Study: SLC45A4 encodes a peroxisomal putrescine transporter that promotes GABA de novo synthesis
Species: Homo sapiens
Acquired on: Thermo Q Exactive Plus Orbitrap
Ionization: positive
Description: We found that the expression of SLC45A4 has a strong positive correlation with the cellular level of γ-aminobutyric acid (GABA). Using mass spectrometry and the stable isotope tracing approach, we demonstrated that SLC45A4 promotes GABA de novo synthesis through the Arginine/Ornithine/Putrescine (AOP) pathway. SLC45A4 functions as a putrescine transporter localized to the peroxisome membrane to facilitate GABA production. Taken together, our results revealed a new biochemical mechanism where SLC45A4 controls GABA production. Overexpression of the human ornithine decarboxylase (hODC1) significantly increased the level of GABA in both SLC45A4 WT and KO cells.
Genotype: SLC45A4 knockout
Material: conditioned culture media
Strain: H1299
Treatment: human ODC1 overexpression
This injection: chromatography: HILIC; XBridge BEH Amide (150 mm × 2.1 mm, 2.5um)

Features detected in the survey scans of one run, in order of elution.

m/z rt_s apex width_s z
232.023 305 6.9e4 50 -
402.117 306 7.5e4 35 -
574.912 306 7.5e4 3 -
289.293 306 5.3e4 87 -
250.058 306 5.0e4 58 -
291.253 306 4.5e4 36 -
227.992 307 1.1e5 8 -
182.102 307 7.8e4 7 -
133.983 308 1.6e5 6 -
270.074 309 5.1e4 45 -
228.196 310 6.2e4 51 -
557.917 310 5.5e4 2 -
610.932 310 5.2e4 1 -
342.239 310 4.7e4 61 -
304.285 310 6.3e4 36 -
595.935 310 5.6e4 2 -
570.940 310 4.9e4 2 -
268.176 310 4.7e4 11 -
123.044 310 8.1e4 15 -
403.101 310 4.6e4 31 -
199.073 311 4.8e4 31 -
279.074 311 4.8e4 38 -
326.217 311 4.7e4 33 -
269.016 311 1.2e5 50 -
209.173 311 5.8e4 77 -
233.005 311 5.4e4 29 -
165.055 311 2.4e5 16 -
254.005 311 1.4e5 118 -
230.248 311 7.2e4 16 -
327.142 311 5.8e4 9 -
168.138 311 4.6e4 33 -
182.978 312 2.3e5 51 -
230.989 312 1.1e5 36 -
243.083 312 5.4e4 49 -
205.147 313 8.6e4 13 -
369.224 313 5.8e4 51 -
322.186 313 5.0e4 19 -
286.126 313 4.7e4 18 -
557.917 313 4.6e4 2 -
550.914 313 4.5e4 2 -
101.071 313 1.6e5 55 -
680.443 314 7.7e4 9 -
724.470 314 5.9e4 8 -
573.936 314 4.8e4 2 -
371.252 314 4.8e4 3 -
372.260 314 4.5e4 5 -
311.206 314 1.1e5 13 -
91.055 314 4.7e4 15 -
263.160 315 2.3e5 15 -
219.134 315 1.7e5 12 -
351.213 315 1.3e5 8 -
592.391 315 1.0e5 8 -
636.417 315 1.0e5 9 -
415.278 315 9.7e4 7 2
393.265 315 9.0e4 7 2
328.212 315 8.7e4 5 -
368.255 315 5.6e4 7 -
289.162 315 5.1e4 13 -
215.126 315 2.9e5 61 -
130.159 315 2.8e5 7 -
307.187 315 1.7e5 11 -
459.304 315 1.0e5 5 2
169.170 315 1.0e5 5 -
194.998 315 1.0e5 30 -
548.365 315 1.0e5 11 -
138.055 315 8.9e4 17 -
192.123 315 8.0e4 9 -
395.239 315 6.7e4 11 -
355.233 315 4.9e4 9 -
504.338 315 9.5e4 10 -
460.312 315 9.4e4 15 -
437.291 315 8.6e4 8 2
416.286 315 8.3e4 15 -
481.317 315 7.6e4 6 2
503.331 315 6.1e4 8 -
138.030 315 5.5e4 69 -
267.180 315 5.3e4 11 -
186.953 315 5.0e4 26 -
652.412 315 4.7e4 4 -
211.181 315 4.6e4 6 -
183.085 316 2.6e5 16 -
136.076 316 2.4e5 17 -
297.218 316 1.3e5 6 -
207.018 316 1.2e5 31 -
226.034 316 9.0e4 48 -
564.360 316 8.6e4 7 -
214.984 316 8.4e4 8 -
208.935 316 7.5e4 27 -
608.386 316 6.1e4 7 -
344.207 316 5.8e4 12 -
241.116 316 5.7e4 21 -
227.188 316 4.7e4 13 -
209.139 316 4.6e4 43 -
193.002 316 2.8e5 29 -
178.986 316 1.0e5 30 -
90.092 316 9.5e4 56 -
174.149 316 7.0e4 8 -
604.354 316 4.6e4 6 -
200.968 317 6.3e4 27 -
520.334 317 1.1e5 11 -
389.258 317 6.0e4 26 -
209.013 317 5.3e4 28 -
716.937 317 5.1e4 7 -
606.370 318 1.8e5 11 2
738.448 318 5.2e4 8 -
432.281 318 2.5e5 17 1
562.344 318 2.0e5 12 1
584.357 318 1.7e5 11 2
476.307 318 1.6e5 12 -
672.409 318 1.2e5 10 -
694.924 318 7.6e4 10 -
177.038 318 7.2e4 24 -
282.119 318 6.0e4 8 -
540.331 319 1.7e5 12 2
650.396 319 1.4e5 10 2
185.165 319 1.0e5 14 -
301.205 319 1.0e5 24 -
322.213 319 7.4e4 16 -
148.040 319 4.5e4 15 -
694.422 319 1.0e5 9 -
474.291 319 1.0e5 17 -
628.885 319 1.0e5 10 -
496.304 319 9.3e4 13 -
716.436 319 7.8e4 9 -
253.175 319 5.6e4 37 -
585.360 319 4.7e4 8 -
163.100 319 8.2e4 11 -
305.158 320 6.3e4 31 -
261.131 320 1.2e5 26 -
562.846 320 9.5e4 12 -
430.265 320 6.5e4 28 -
628.383 321 1.6e5 12 1
128.954 321 1.1e5 23 -
323.197 321 6.1e4 30 -
107.967 321 1.2e5 62 -
174.113 321 9.8e4 13 -
672.911 321 7.8e4 11 -
518.318 321 1.4e5 13 2
574.912 322 1.9e5 6 1
496.806 322 6.0e4 11 -
452.278 322 5.8e4 15 -
589.943 322 5.0e4 3 -
591.938 322 2.9e5 6 1
550.912 322 9.3e4 6 -
309.218 322 7.6e4 24 -
451.289 322 4.5e4 18 -
146.019 323 5.0e4 26 -
76.076 323 4.5e4 30 -
178.123 324 1.9e5 189 -
253.045 324 7.4e4 78 -
533.884 324 6.8e4 9 -
429.275 324 4.5e4 19 -
280.954 324 1.1e5 22 -
201.073 324 7.7e4 31 -
184.057 324 6.2e4 25 -
282.155 324 5.7e4 222 -
262.982 325 9.3e4 21 -
200.034 326 1.5e5 23 -
206.078 326 1.4e5 47 -
183.062 326 6.1e4 44 -
214.988 326 2.2e5 49 -
614.939 326 1.6e5 10 -
597.913 326 1.1e5 10 -
556.910 326 6.0e4 11 -
319.137 326 5.1e4 23 -
579.909 326 4.8e4 9 -
139.018 326 4.8e4 26 -
241.973 326 4.8e4 14 -
154.005 326 4.5e4 32 -
166.052 327 1.2e5 46 -
187.058 327 7.6e4 11 -
203.996 327 7.2e4 38 -
206.028 327 5.7e4 22 -
136.150 327 5.4e4 12 -
158.013 327 6.1e4 40 -
137.156 328 6.3e4 15 -
199.039 328 1.2e5 46 -
279.920 328 4.8e4 8 -
256.024 329 5.8e4 23 -
72.082 329 2.7e5 13 -
245.100 329 8.8e4 46 -
318.264 329 5.6e4 32 -
460.276 329 4.7e4 25 -
183.161 329 4.9e4 22 -
124.024 329 4.9e4 34 -
210.019 330 5.1e4 10 -
75.101 330 4.6e4 25 -
232.047 330 7.5e4 56 -
160.097 330 5.6e4 24 -
250.995 330 5.1e4 9 -
140.082 330 4.5e4 28 -
133.983 331 1.9e5 10 -
178.108 331 4.5e4 33 -
235.118 331 4.4e4 29 -
126.022 332 1.2e5 13 -
227.992 332 1.1e5 11 -
204.123 333 1.1e5 9 -
127.123 333 6.9e4 51 -
225.072 334 1.5e5 45 -
186.062 334 1.7e5 61 -
591.938 335 2.9e5 3 -
162.907 335 2.6e5 25 -
203.934 335 9.4e4 25 -
185.022 335 9.2e4 47 -
533.884 335 6.3e4 2 -
201.026 335 4.9e4 30 -
169.002 335 5.8e4 28 -
197.122 335 4.8e4 21 -
188.128 336 4.5e4 30 -
275.110 336 1.2e5 27 -
146.981 337 7.2e4 105 -
226.165 337 4.8e4 58 -
163.109 337 6.2e4 7 -
121.040 337 5.1e4 19 -
183.010 337 5.0e4 38 -
241.973 337 4.5e4 12 -
242.053 338 7.0e4 46 -
253.128 338 6.0e4 26 -
446.260 338 4.9e4 24 -
241.116 338 4.6e4 4 -
96.056 338 4.7e4 27 -
233.100 338 4.6e4 9 -
208.044 338 2.6e5 81 -
610.933 338 1.2e5 4 1
593.904 338 4.5e4 2 -
335.107 339 1.5e5 17 -
174.014 339 6.9e4 5 -
269.045 339 6.0e4 5 -
197.968 340 1.1e5 6 -
198.952 340 8.1e4 4 -
178.881 340 1.8e5 7 -
574.912 341 1.7e5 7 1
533.884 341 7.3e4 10 -
121.088 341 6.8e4 14 -
589.942 341 5.3e4 3 -
121.102 341 4.9e4 11 -
591.938 341 3.0e5 7 1
189.988 341 9.9e4 6 -
550.912 341 9.6e4 10 -
567.940 341 6.4e4 9 -
216.837 342 8.4e4 10 -
227.944 342 5.0e4 5 -
278.956 343 7.2e4 13 -
205.962 343 2.2e5 6 -
144.048 343 2.1e5 9 -
243.918 343 8.5e4 5 -
266.110 343 6.1e4 8 -
118.075 343 6.0e4 9 -
615.941 343 4.7e4 2 -
129.139 343 2.1e5 26 -
144.928 343 1.2e5 13 -
234.082 343 9.9e4 10 -
149.957 343 8.8e4 13 -
213.942 344 2.0e5 12 -
296.928 344 1.1e5 11 -
305.100 344 1.0e5 11 -
98.072 344 7.9e4 83 -
176.009 344 7.2e4 7 -
122.965 344 6.4e4 9 -
255.952 344 6.4e4 10 -
195.855 344 5.7e4 9 -
208.255 344 5.2e4 11 -
191.983 344 1.6e5 6 -
151.197 344 1.6e5 27 -
112.113 344 1.1e5 25 -
277.084 344 1.1e5 8 -
165.931 344 2.6e5 10 -
122.925 344 2.1e5 7 -
409.184 344 9.8e4 13 -
409.272 344 5.9e4 12 -
231.100 345 3.1e5 10 -
365.158 345 1.7e5 11 -
162.900 345 1.0e5 8 -
138.920 345 1.0e5 8 -
255.063 345 1.0e5 13 -
202.970 345 9.2e4 10 -
235.077 345 8.6e4 11 -
196.853 345 7.1e4 10 -
220.942 345 6.5e4 7 -
224.908 345 5.1e4 11 -
237.979 345 3.1e5 10 -
78.956 345 2.6e5 11 -
196.953 345 1.8e5 10 -
635.856 345 1.5e5 10 1
240.882 345 1.2e5 8 -
257.090 345 9.2e4 11 -
314.898 345 7.8e4 7 -
301.116 345 7.0e4 10 -
278.953 345 6.3e4 3 -
153.206 345 5.7e4 25 -
593.846 345 5.5e4 9 -
285.953 345 5.4e4 9 -
347.183 345 5.2e4 9 -
135.176 345 5.2e4 11 -
192.028 345 4.5e4 6 -
312.902 345 1.7e5 8 -
232.811 345 1.6e5 8 -
158.040 345 5.8e4 7 -
289.141 346 1.3e5 11 -
315.084 346 2.0e5 11 -
209.261 346 1.8e5 26 -
291.084 346 1.7e5 14 -
112.896 346 1.5e5 9 -
236.916 346 1.3e5 6 -
214.926 346 1.2e5 11 -
319.116 346 6.3e4 13 -
216.868 346 5.6e4 6 -
321.131 346 2.7e5 12 -
381.110 346 2.6e5 10 1
178.874 346 2.5e5 7 -
96.928 346 2.3e5 8 -
294.930 346 2.1e5 8 -
353.079 346 1.8e5 11 -
261.074 346 1.7e5 11 -
217.048 346 1.7e5 11 -
401.175 346 1.0e5 12 -
258.074 346 6.9e4 12 -
349.126 346 6.5e4 11 -
379.137 346 6.3e4 13 -
191.051 346 6.1e4 10 -
300.964 346 5.0e4 8 -
203.886 346 4.9e4 6 -
204.227 347 2.3e5 26 -
139.915 347 1.4e5 10 -
202.926 347 1.3e5 8 -
205.048 347 4.7e4 8 -
147.169 347 1.8e5 26 -
193.013 347 1.2e5 14 -
293.100 347 6.3e4 13 -
234.809 347 4.6e4 6 -
453.210 348 6.8e4 11 -
81.989 348 6.7e4 12 -
219.039 348 4.8e4 7 -
177.135 348 2.2e5 13 -
100.087 349 1.0e5 38 -
244.035 349 6.1e4 10 -
316.995 349 5.5e4 9 -
249.074 350 1.2e5 18 -
126.991 350 8.8e4 9 -
242.029 350 7.8e4 7 -
553.913 350 5.4e4 7 -
470.910 350 4.9e4 3 -
273.074 351 2.3e5 9 -
221.007 351 8.8e4 13 -
177.018 351 5.5e4 6 -
454.936 351 5.3e4 5 -
207.237 351 5.0e4 12 -
567.940 351 4.9e4 6 -
579.908 351 4.6e4 5 -
193.996 351 6.5e4 12 -
198.018 351 5.4e4 8 -
178.001 351 4.7e4 6 -
247.058 351 1.4e5 16 -
178.108 351 4.6e4 2 -
196.023 351 1.3e5 6 -
269.019 352 1.1e5 13 -
591.073 352 9.1e4 4 -
236.018 352 6.5e4 7 -
375.099 352 5.3e4 3 -
206.129 352 5.2e4 3 -
348.157 352 8.9e4 8 -
158.118 352 5.6e4 13 -
74.061 352 5.2e4 34 -
252.171 352 1.2e5 20 -
203.032 352 1.0e5 7 -
143.118 352 7.2e4 146 -
216.028 353 1.1e5 47 -
575.099 353 1.1e5 5 -
117.030 353 6.1e4 38 -
375.030 353 5.7e4 4 -
791.213 353 5.2e4 2 -
323.197 353 5.1e4 4 -
553.117 353 1.6e5 4 -
559.125 353 7.8e4 7 -
474.291 353 5.6e4 7 -
227.139 353 5.4e4 6 -
163.112 353 5.4e4 15 -
237.145 353 4.8e4 12 -
197.121 353 4.6e4 2 -
242.023 353 7.8e4 47 -
380.255 353 5.6e4 11 -
716.306 353 5.1e4 2 -
129.102 354 2.0e5 20 -
150.179 354 1.6e5 26 -
775.240 354 7.6e4 4 -
152.071 354 7.2e4 19 -
178.994 354 6.1e4 40 -
255.098 354 5.8e4 6 -
146.081 354 5.3e4 48 -
120.091 354 4.7e4 33 -
537.144 354 2.5e5 5 1
284.164 354 1.6e5 6 -
160.181 354 9.2e4 25 -
256.133 354 7.7e4 6 -
332.982 354 7.5e4 9 -
310.223 354 7.2e4 14 -
117.066 354 5.7e4 4 -
343.116 354 5.7e4 3 -
193.107 354 5.5e4 14 -
155.118 354 5.0e4 3 -
